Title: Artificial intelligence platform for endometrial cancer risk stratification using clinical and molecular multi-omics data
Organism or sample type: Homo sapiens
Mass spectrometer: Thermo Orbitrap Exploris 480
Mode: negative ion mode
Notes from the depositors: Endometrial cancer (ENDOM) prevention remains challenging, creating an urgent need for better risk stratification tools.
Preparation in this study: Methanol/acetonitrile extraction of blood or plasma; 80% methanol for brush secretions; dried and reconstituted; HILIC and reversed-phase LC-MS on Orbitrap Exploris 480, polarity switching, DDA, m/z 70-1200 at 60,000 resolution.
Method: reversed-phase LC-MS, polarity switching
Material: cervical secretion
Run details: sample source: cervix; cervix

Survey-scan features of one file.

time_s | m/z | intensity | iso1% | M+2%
103 | 147.045 | 1.6e7 | 10 | -
103 | 246.075 | 1.5e7 | 13 | 1
103 | 322.061 | 7.5e6 | 15 | 3
103 | 222.030 | 4.7e6 | 11 | 31
103 | 276.085 | 4.0e6 | 12 | -
118 | 217.003 | 2.4e7 | - | -
118 | 96.960 | 1.5e7 | - | -
118 | 201.025 | 8.4e6 | - | -
122 | 96.960 | 1.5e7 | - | -
125 | 89.024 | 1.1e7 | - | -
127 | 96.970 | 3.8e6 | - | -
128 | 96.960 | 1.5e7 | - | -
129 | 879.894 | 5.4e6 | 27 | 6
129 | 855.849 | 4.2e6 | 24 | 36
135 | 89.024 | 9.2e6 | - | -
142 | 96.960 | 1.4e7 | - | -
149 | 89.024 | 8.3e6 | - | -
151 | 96.960 | 1.3e7 | - | -
166 | 879.893 | 3.0e7 | 25 | 5
166 | 855.849 | 1.3e7 | 22 | 34
166 | 819.872 | 8.6e6 | 22 | 6
167 | 89.024 | 7.8e6 | - | -
183 | 89.024 | 6.8e6 | - | -
186 | 96.960 | 9.6e6 | - | -
189 | 89.024 | 7.0e6 | - | -
190 | 116.929 | 4.0e6 | - | -
192 | 232.975 | 1.0e7 | - | -
194 | 96.960 | 7.5e6 | - | -
194 | 89.024 | 7.4e6 | - | -
194 | 134.047 | 4.4e6 | 6 | -
198 | 89.024 | 7.6e6 | - | -
208 | 203.083 | 7.6e7 | 12 | 1
208 | 285.086 | 8.5e6 | 14 | -
208 | 225.064 | 4.4e6 | 12 | -
209 | 89.024 | 7.5e6 | 4 | -
211 | 96.960 | 7.7e6 | - | -
211 | 190.054 | 9.7e6 | 7 | 4
216 | 181.051 | 4.1e7 | 10 | 1
218 | 227.140 | 6.9e6 | 12 | -
221 | 293.151 | 4.3e6 | 16 | -
223 | 263.140 | 1.6e7 | 15 | 1
226 | 243.171 | 3.8e6 | 12 | -
230 | 116.929 | 5.5e6 | - | -
230 | 302.151 | 5.3e6 | 19 | -
231 | 457.697 | 4.5e6 | 43 | -
234 | 129.056 | 1.2e7 | 7 | -
236 | 89.024 | 6.4e6 | - | -
239 | 178.051 | 1.0e7 | 10 | -
239 | 96.960 | 6.4e6 | - | -
242 | 89.024 | 6.5e6 | - | -
243 | 172.098 | 2.1e7 | 9 | -
245 | 263.104 | 1.0e7 | 13 | -
245 | 89.024 | 6.3e6 | - | -
245 | 259.130 | 5.9e6 | 12 | -
245 | 96.960 | 5.4e6 | - | -
247 | 261.124 | 1.6e7 | 14 | 1
247 | 116.928 | 6.7e6 | - | -
247 | 96.960 | 5.8e6 | - | -
248 | 273.128 | 6.1e6 | 15 | 5
251 | 89.024 | 6.3e6 | - | -
252 | 374.221 | 7.1e6 | 20 | 29
252 | 338.245 | 6.0e6 | 19 | -
252 | 398.266 | 5.8e6 | 21 | -
252 | 401.240 | 4.2e6 | 18 | 4
253 | 116.928 | 6.9e6 | - | -
253 | 89.024 | 6.2e6 | - | -
253 | 96.960 | 5.5e6 | - | -
253 | 216.124 | 5.0e6 | 11 | -
254 | 241.119 | 7.3e6 | 13 | -
256 | 172.991 | 1.3e7 | 7 | 4
259 | 116.928 | 7.1e6 | - | -
259 | 96.960 | 5.3e6 | - | -
265 | 131.071 | 4.3e7 | 7 | 1
266 | 89.024 | 6.5e6 | - | -
266 | 573.288 | 5.1e6 | 25 | 7
266 | 216.049 | 4.5e6 | 7 | -
266 | 1145.495 | 3.8e6 | 198 | -
269 | 89.024 | 5.9e6 | - | -
269 | 116.928 | 7.7e6 | - | -
270 | 514.324 | 6.3e6 | 26 | 5
270 | 487.305 | 3.8e6 | 28 | 33
271 | 121.029 | 3.9e6 | 7 | -
273 | 96.960 | 4.7e6 | - | -
273 | 230.140 | 4.1e6 | 13 | -
276 | 147.045 | 1.4e7 | 10 | -
276 | 250.033 | 1.0e7 | 11 | -
277 | 165.056 | 9.1e7 | 10 | -
277 | 247.059 | 7.1e6 | 13 | -
277 | 353.100 | 6.5e6 | 19 | -
277 | 119.050 | 5.3e6 | 11 | -
278 | 212.002 | 6.3e6 | 9 | 5
279 | 186.113 | 8.5e7 | 10 | 1
279 | 268.116 | 4.8e6 | 12 | -
279 | 208.095 | 4.6e6 | 9 | -
279 | 116.928 | 8.0e6 | - | -
279 | 202.108 | 5.0e6 | 10 | -
279 | 96.960 | 4.8e6 | - | -
281 | 100.934 | 3.9e6 | - | -
281 | 116.928 | 8.2e6 | - | -
282 | 170.028 | 4.3e6 | 7 | -
283 | 242.140 | 5.4e6 | 12 | -
285 | 135.045 | 8.0e6 | 8 | -
285 | 89.024 | 5.5e6 | - | -
288 | 116.928 | 7.5e6 | - | -
289 | 96.960 | 4.1e6 | - | -
291 | 89.024 | 5.2e6 | - | -
292 | 116.928 | 7.2e6 | - | -
294 | 204.066 | 2.3e7 | 11 | 1
294 | 173.082 | 4.8e6 | 10 | -
296 | 96.960 | 3.8e6 | - | -
296 | 116.928 | 7.7e6 | - | -
299 | 116.928 | 7.7e6 | - | -
304 | 116.928 | 8.1e6 | - | -
306 | 566.191 | 8.4e6 | 24 | 68
306 | 255.087 | 7.4e6 | 11 | -
306 | 503.196 | 6.1e6 | 26 | 66
306 | 539.172 | 5.2e6 | 26 | 90
308 | 116.928 | 7.4e6 | - | -
308 | 100.934 | 4.9e6 | - | -
311 | 200.129 | 9.0e6 | 12 | -
312 | 297.134 | 4.0e6 | 16 | -
312 | 237.077 | 1.6e7 | 14 | -
313 | 121.029 | 6.1e6 | - | -
314 | 187.007 | 3.8e7 | 8 | 5
314 | 100.934 | 5.6e6 | - | -
320 | 89.024 | 5.1e6 | - | -
320 | 115.921 | 4.2e6 | - | -
320 | 100.934 | 6.0e6 | - | -
322 | 121.029 | 1.2e8 | 8 | -
322 | 116.928 | 7.8e6 | - | -
322 | 265.048 | 6.3e6 | 17 | -
322 | 89.024 | 5.6e6 | - | -
323 | 203.032 | 1.1e7 | 11 | -
323 | 100.934 | 6.8e6 | - | -
323 | 115.921 | 4.6e6 | - | -
323 | 206.007 | 4.2e6 | 18 | -
326 | 315.174 | 8.5e6 | 17 | 5
326 | 89.024 | 5.2e6 | - | -
326 | 146.966 | 4.1e6 | - | -
327 | 187.097 | 2.6e7 | 10 | -
327 | 209.079 | 5.0e6 | 13 | -
329 | 116.928 | 6.8e6 | - | -
329 | 100.934 | 5.8e6 | - | -
329 | 146.966 | 4.2e6 | - | -
338 | 171.103 | 7.5e6 | 10 | -
338 | 214.145 | 4.2e6 | 14 | -
341 | 100.934 | 6.1e6 | - | -
346 | 329.190 | 3.6e7 | 17 | 4
346 | 116.928 | 6.5e6 | - | -
347 | 188.072 | 1.7e7 | 11 | -
347 | 89.024 | 5.3e6 | - | -
349 | 146.966 | 5.4e6 | - | -
349 | 116.928 | 6.4e6 | - | -
351 | 435.202 | 2.1e7 | 26 | 5
353 | 115.921 | 4.1e6 | - | -
354 | 89.024 | 4.8e6 | - | -
354 | 201.113 | 4.4e6 | 9 | -
355 | 115.921 | 4.1e6 | - | -
359 | 146.966 | 5.7e6 | - | -
359 | 115.921 | 4.5e6 | - | -
361 | 228.160 | 5.4e6 | 14 | -
362 | 116.928 | 6.3e6 | - | -
362 | 89.024 | 4.9e6 | - | -
363 | 388.270 | 4.7e6 | 22 | 2
363 | 146.966 | 5.4e6 | - | -
363 | 115.076 | 5.0e6 | - | -
363 | 115.921 | 4.5e6 | - | -
364 | 100.934 | 7.9e6 | - | -
366 | 115.076 | 1.6e7 | 7 | -
366 | 89.024 | 4.4e6 | - | -
367 | 115.921 | 4.5e6 | - | -
368 | 227.108 | 8.8e6 | 15 | -
368 | 301.144 | 7.2e6 | 21 | 2
369 | 146.966 | 6.4e6 | - | -
375 | 116.928 | 5.7e6 | - | -
377 | 89.024 | 4.5e6 | - | -
377 | 115.921 | 4.3e6 | - | -
378 | 100.934 | 8.3e6 | - | -
378 | 146.966 | 6.5e6 | - | -
381 | 146.966 | 7.4e6 | - | -
381 | 231.064 | 5.0e6 | 11 | -
382 | 242.176 | 1.1e8 | 14 | 1
382 | 149.061 | 2.3e7 | 10 | -
382 | 264.158 | 9.9e6 | 14 | -
382 | 116.928 | 6.0e6 | - | -
382 | 115.921 | 5.7e6 | - | -
383 | 386.212 | 5.0e6 | 21 | 5
385 | 89.024 | 4.3e6 | - | -
386 | 227.108 | 6.3e6 | 16 | -
386 | 357.185 | 3.9e6 | 19 | -
387 | 89.024 | 4.2e6 | - | -
389 | 236.096 | 7.0e6 | 9 | 4
389 | 385.093 | 3.8e6 | 23 | 3
392 | 89.024 | 4.1e6 | - | -
393 | 329.233 | 5.7e6 | 20 | 3
393 | 146.966 | 7.3e6 | - | -
396 | 116.929 | 6.0e6 | - | -
397 | 239.092 | 2.7e7 | 12 | 1
397 | 195.103 | 7.7e6 | 13 | -
397 | 115.921 | 5.3e6 | - | -
397 | 261.074 | 5.1e6 | 12 | -
397 | 448.307 | 3.9e6 | 30 | 6
397 | 100.934 | 1.1e7 | - | -
397 | 146.966 | 8.5e6 | - | -
399 | 209.155 | 5.3e6 | 12 | -
401 | 129.092 | 7.0e6 | 7 | -
402 | 309.156 | 6.9e6 | 18 | 6
403 | 422.327 | 1.5e8 | 28 | 5
403 | 141.017 | 2.3e7 | - | -
403 | 408.312 | 9.6e6 | 27 | -
404 | 89.024 | 5.9e6 | - | -
404 | 193.087 | 1.7e7 | 13 | -
405 | 367.158 | 2.3e7 | 19 | 3
405 | 100.934 | 6.8e6 | - | -
407 | 374.244 | 2.4e8 | 23 | 3
407 | 434.266 | 7.8e6 | 20 | -
407 | 415.263 | 4.2e6 | 24 | -
407 | 312.254 | 7.4e6 | 17 | -
407 | 372.275 | 4.7e6 | 23 | 36
408 | 116.928 | 5.8e6 | - | -
408 | 83.025 | 4.1e6 | - | -
408 | 223.028 | 6.7e7 | - | -
408 | 239.059 | 2.8e7 | - | -
408 | 251.114 | 1.0e7 | - | -
408 | 224.027 | 8.8e6 | 9 | 7
408 | 225.025 | 6.5e6 | - | -
408 | 146.966 | 5.7e6 | - | -
415 | 146.966 | 8.9e6 | - | -
419 | 211.134 | 2.4e7 | 13 | -
419 | 167.144 | 5.1e6 | 14 | -
420 | 143.108 | 2.4e7 | 9 | -
420 | 270.207 | 5.7e6 | 13 | -
420 | 391.285 | 4.2e6 | 28 | -
420 | 83.025 | 3.9e6 | - | -
422 | 397.205 | 3.8e6 | 26 | 3
425 | 100.934 | 1.1e7 | - | -
425 | 146.966 | 9.7e6 | - | -
425 | 369.174 | 9.6e6 | 22 | -
425 | 115.921 | 5.5e6 | - | -
426 | 83.025 | 3.9e6 | - | -
427 | 473.218 | 1.8e7 | 29 | 6
427 | 115.921 | 6.4e6 | - | -
427 | 116.928 | 5.7e6 | - | -
427 | 277.181 | 4.5e6 | 17 | -
428 | 143.108 | 2.0e7 | 9 | -
429 | 293.176 | 3.5e7 | 19 | 2
429 | 89.024 | 4.3e6 | - | -
429 | 236.105 | 7.8e6 | 15 | -
429 | 221.155 | 6.0e6 | 15 | -
431 | 210.077 | 1.0e7 | 12 | -
432 | 83.025 | 3.9e6 | - | -
434 | 473.218 | 5.5e6 | 30 | -
437 | 83.025 | 4.3e6 | - | -
437 | 448.307 | 1.7e7 | 28 | 5
439 | 146.966 | 1.1e7 | - | -
439 | 83.025 | 4.5e6 | - | -
440 | 267.124 | 5.5e6 | 15 | -
441 | 115.921 | 7.2e6 | - | -
441 | 116.928 | 5.8e6 | - | -
442 | 374.291 | 6.2e6 | 22 | 3
442 | 194.082 | 5.5e6 | 11 | -
443 | 265.130 | 1.1e7 | 11 | -
443 | 372.275 | 3.9e6 | 21 | -
444 | 315.254 | 4.3e6 | 19 | -
448 | 374.291 | 8.6e6 | 22 | 3
449 | 116.928 | 6.5e6 | - | -
449 | 83.025 | 4.7e6 | - | -
449 | 100.934 | 1.6e7 | - | -
449 | 115.921 | 7.7e6 | - | -
450 | 293.161 | 5.4e7 | 15 | 6
450 | 233.103 | 8.0e6 | 7 | 7
450 | 372.275 | 4.6e6 | 21 | -
452 | 157.123 | 4.8e7 | 10 | -
452 | 239.126 | 4.8e6 | 12 | -
453 | 169.123 | 7.5e6 | 13 | -
454 | 89.024 | 4.1e6 | - | -
455 | 313.078 | 3.7e6 | 27 | 12
456 | 277.181 | 2.4e8 | 19 | 2
456 | 299.163 | 1.4e7 | 18 | 2
456 | 116.928 | 6.8e6 | - | -
456 | 359.184 | 5.8e6 | 21 | -
456 | 83.025 | 5.2e6 | - | -
456 | 205.160 | 4.0e6 | 15 | -
456 | 362.158 | 3.7e6 | 21 | -
456 | 146.966 | 1.3e7 | - | -
456 | 115.921 | 9.2e6 | - | -
460 | 233.155 | 3.3e7 | 16 | 1
460 | 247.170 | 3.8e6 | 19 | -
463 | 356.280 | 1.4e7 | 21 | 3
464 | 115.921 | 9.6e6 | - | -
464 | 116.928 | 6.9e6 | - | -
466 | 391.285 | 5.8e6 | 26 | 3
468 | 115.921 | 1.0e7 | - | -
469 | 294.244 | 1.1e7 | 20 | 2
470 | 116.928 | 7.5e6 | - | -
470 | 83.025 | 5.6e6 | - | -
473 | 171.139 | 4.1e7 | 10 | -
474 | 356.280 | 1.9e7 | 22 | 3
474 | 158.975 | 1.4e7 | - | -
474 | 115.921 | 1.2e7 | - | -
474 | 116.928 | 8.6e6 | - | -
474 | 354.265 | 5.2e6 | 21 | -
476 | 429.301 | 5.8e6 | 29 | -
476 | 83.025 | 5.6e6 | - | -
478 | 146.966 | 1.3e7 | - | -
480 | 294.244 | 5.8e6 | 19 | 2
480 | 221.155 | 9.9e6 | 15 | -
482 | 295.228 | 4.7e6 | 21 | 2
482 | 311.223 | 4.1e6 | 19 | -
482 | 271.228 | 8.1e6 | 16 | -
484 | 146.966 | 1.3e7 | - | -
486 | 250.145 | 5.5e7 | 15 | 1
486 | 83.025 | 5.8e6 | - | -
487 | 165.041 | 6.7e6 | 3 | 8
488 | 578.346 | 6.4e6 | 33 | -
488 | 504.309 | 4.5e6 | 26 | -
489 | 115.076 | 3.8e6 | - | -
490 | 524.278 | 1.1e7 | 31 | 6
490 | 450.262 | 4.7e6 | 24 | -
490 | 277.144 | 4.5e6 | 17 | -
490 | 319.228 | 1.8e7 | 18 | 2
490 | 602.346 | 6.6e6 | 30 | 6
490 | 83.025 | 6.1e6 | - | -
490 | 552.273 | 5.6e6 | 35 | 7
490 | 528.309 | 5.3e6 | 34 | 5
491 | 297.243 | 7.4e7 | 19 | 3
491 | 116.928 | 8.1e6 | - | -
491 | 295.228 | 3.8e6 | 18 | 14
492 | 115.921 | 1.2e7 | - | -
492 | 185.155 | 1.1e7 | 13 | -
493 | 279.233 | 7.8e6 | 21 | 3
494 | 578.346 | 2.4e7 | 32 | 6
494 | 504.309 | 2.1e7 | 27 | 5
494 | 378.241 | 5.9e6 | 37 | -
495 | 205.160 | 2.4e8 | 15 | 1
495 | 500.278 | 3.1e7 | 28 | 4
495 | 100.934 | 2.6e7 | - | -
495 | 528.273 | 2.4e7 | 31 | 5
495 | 115.921 | 1.4e7 | - | -
496 | 116.928 | 9.4e6 | - | -
496 | 83.025 | 6.9e6 | - | -
497 | 89.024 | 4.3e6 | - | -
498 | 277.166 | 2.9e8 | 13 | 6
498 | 233.103 | 9.4e6 | 5 | 7
498 | 337.187 | 9.1e6 | 17 | 4
498 | 323.171 | 6.5e6 | 18 | 8
498 | 476.278 | 3.9e7 | 26 | 5
498 | 504.273 | 1.6e7 | 31 | 5
498 | 285.243 | 4.5e6 | 22 | -
500 | 83.025 | 6.6e6 | - | -
502 | 293.179 | 6.7e6 | 16 | 5
502 | 146.966 | 1.3e7 | - | -
502 | 115.921 | 1.2e7 | - | -
502 | 116.928 | 9.2e6 | - | -
502 | 115.076 | 4.6e6 | - | -
503 | 83.025 | 7.1e6 | - | -
505 | 554.346 | 1.3e7 | 28 | 5
505 | 115.921 | 1.3e7 | - | -
505 | 480.309 | 9.7e6 | 27 | -
506 | 840.575 | 5.2e6 | 52 | -
507 | 146.966 | 1.2e7 | - | -
508 | 301.166 | 4.0e7 | 16 | 6
508 | 502.294 | 5.9e6 | 32 | -
509 | 213.186 | 5.4e6 | 15 | -
510 | 100.934 | 2.8e7 | - | -
510 | 199.170 | 3.4e8 | 13 | 1
510 | 694.502 | 8.4e6 | 46 | -
510 | 281.173 | 4.8e6 | 22 | -
511 | 480.309 | 7.9e7 | 25 | 4
511 | 554.346 | 7.9e7 | 29 | 6
511 | 557.320 | 1.0e7 | 32 | 7
511 | 540.330 | 7.6e6 | 28 | 6
512 | 115.076 | 5.3e6 | - | -
513 | 299.259 | 1.0e8 | 21 | 2
514 | 83.025 | 8.1e6 | - | -
514 | 350.125 | 5.3e6 | 15 | -
515 | 265.148 | 4.3e8 | 13 | 5
515 | 223.028 | 1.0e7 | - | -
515 | 580.362 | 2.8e7 | 29 | 5
515 | 363.185 | 2.6e7 | 26 | 9
515 | 506.325 | 2.5e7 | 22 | 5
515 | 381.195 | 2.0e7 | 26 | 11
515 | 281.248 | 1.0e7 | 24 | -
516 | 297.153 | 1.3e8 | 18 | 5
516 | 452.278 | 2.1e7 | 25 | 4
517 | 842.590 | 1.3e7 | 54 | -
517 | 299.201 | 9.5e6 | 24 | -
517 | 528.309 | 5.8e6 | 30 | -
518 | 101.934 | 3.9e6 | - | -
519 | 134.895 | 4.6e6 | - | -
519 | 225.186 | 1.5e7 | 16 | 1
519 | 768.554 | 5.3e6 | - | -
520 | 506.288 | 1.9e7 | 25 | 6
520 | 115.076 | 6.8e6 | - | -
520 | 243.196 | 3.8e6 | 15 | 12
521 | 478.293 | 6.7e7 | 25 | -
522 | 277.184 | 3.5e7 | 15 | 5
522 | 695.311 | 6.7e6 | 39 | 8
522 | 89.024 | 4.1e6 | - | -
524 | 101.934 | 5.0e6 | - | -
